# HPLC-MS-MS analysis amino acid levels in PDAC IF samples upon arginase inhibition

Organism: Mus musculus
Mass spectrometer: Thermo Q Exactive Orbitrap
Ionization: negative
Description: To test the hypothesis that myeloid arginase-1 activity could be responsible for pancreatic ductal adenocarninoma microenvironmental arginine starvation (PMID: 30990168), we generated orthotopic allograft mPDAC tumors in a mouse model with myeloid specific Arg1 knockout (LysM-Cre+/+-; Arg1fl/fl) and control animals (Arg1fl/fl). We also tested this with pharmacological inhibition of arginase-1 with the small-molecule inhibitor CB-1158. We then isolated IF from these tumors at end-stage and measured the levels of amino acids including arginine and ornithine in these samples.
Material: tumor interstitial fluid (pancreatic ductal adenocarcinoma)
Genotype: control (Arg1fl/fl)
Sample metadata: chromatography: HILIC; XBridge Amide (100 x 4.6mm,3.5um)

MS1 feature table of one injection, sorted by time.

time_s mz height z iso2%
710 136.093 2.5e4 - -
710 307.151 2.3e4 - -
710 133.020 2.2e4 - -
710 277.194 2.2e4 - -
710 136.863 2.0e4 - -
710 269.248 1.6e4 - -
710 88.012 1.6e4 - -
710 305.048 1.2e4 - -
712 276.128 5.4e4 - -
712 60.020 3.6e4 - -
712 131.046 1.8e4 - -
712 115.021 1.8e4 - -
712 313.058 1.6e4 - -
712 150.002 1.4e4 - -
712 123.027 1.3e4 - -
713 101.024 4.6e5 - -
713 138.099 3.9e5 3 -
713 354.106 5.4e4 - -
713 318.074 4.5e4 - -
713 214.023 3.1e4 - -
713 227.070 1.6e4 - -
713 99.020 1.4e4 - -
715 138.264 1.3e5 - -
715 189.124 1.2e5 - -
715 138.104 8.2e4 - -
715 114.936 6.2e4 - -
715 125.900 5.4e4 - -
715 139.098 2.7e4 - -
715 119.039 2.2e4 - -
715 179.105 1.6e4 - -
715 172.062 1.5e4 - -
715 117.039 1.4e4 - -
715 322.155 1.2e4 - -
716 138.138 1.4e5 - -
716 135.030 7.0e4 - -
716 137.755 4.4e4 - -
716 185.046 2.5e4 - -
716 235.067 1.8e4 - -
716 325.185 1.7e4 - -
716 178.840 1.4e4 - -
716 74.033 1.4e4 - -
716 110.036 1.3e4 - -
718 89.047 1.1e5 - -
718 138.854 2.4e4 - -
718 234.975 2.1e4 - -
718 306.181 1.3e4 - -
718 178.984 1.3e4 - -
718 192.067 1.2e4 - -
718 218.111 1.1e4 - -
719 138.075 8.5e4 - -
719 146.096 4.6e4 - -
719 140.986 2.1e4 - -
719 233.979 1.5e4 - -
721 182.109 9.5e4 - -
721 227.101 6.5e4 - -
721 138.432 4.7e4 - -
721 89.200 4.2e4 - -
721 319.064 2.8e4 - -
721 203.057 2.3e4 - -
721 403.307 1.7e4 - -
721 186.114 1.6e4 - -
721 311.975 1.2e4 - -
722 74.025 4.9e5 - -
722 89.015 5.7e4 - -
722 145.104 5.2e4 - -
722 371.105 1.5e4 - -
723 173.104 5.7e4 - -
723 398.031 1.4e4 - -
723 173.118 1.4e4 - -
725 89.002 1.0e5 - -
725 265.116 5.0e4 - -
725 146.046 4.9e4 - -
725 182.116 3.3e4 - -
725 121.014 2.2e4 - -
725 155.117 1.6e4 - -
726 152.109 1.7e5 - -
726 89.048 9.0e4 - -
726 138.138 8.4e4 - -
726 243.075 7.2e4 - -
726 138.051 7.2e4 - -
726 135.030 5.4e4 - -
726 138.078 5.3e4 - -
726 141.063 2.2e4 - -
726 141.036 1.5e4 - -
728 159.114 1.9e5 - -
728 137.922 5.3e4 - -
728 281.090 5.1e4 - -
728 152.115 4.7e4 - -
728 257.045 2.7e4 - -
728 241.071 2.4e4 - -
728 221.086 1.9e4 - -
728 269.248 1.7e4 - -
728 249.100 1.6e4 - -
729 251.089 3.2e4 - -
729 241.086 2.7e4 - -
729 185.118 1.6e4 - -
729 165.089 1.5e4 - -
729 259.042 1.5e4 - -
729 167.983 1.3e4 - -
729 156.938 1.2e4 - -
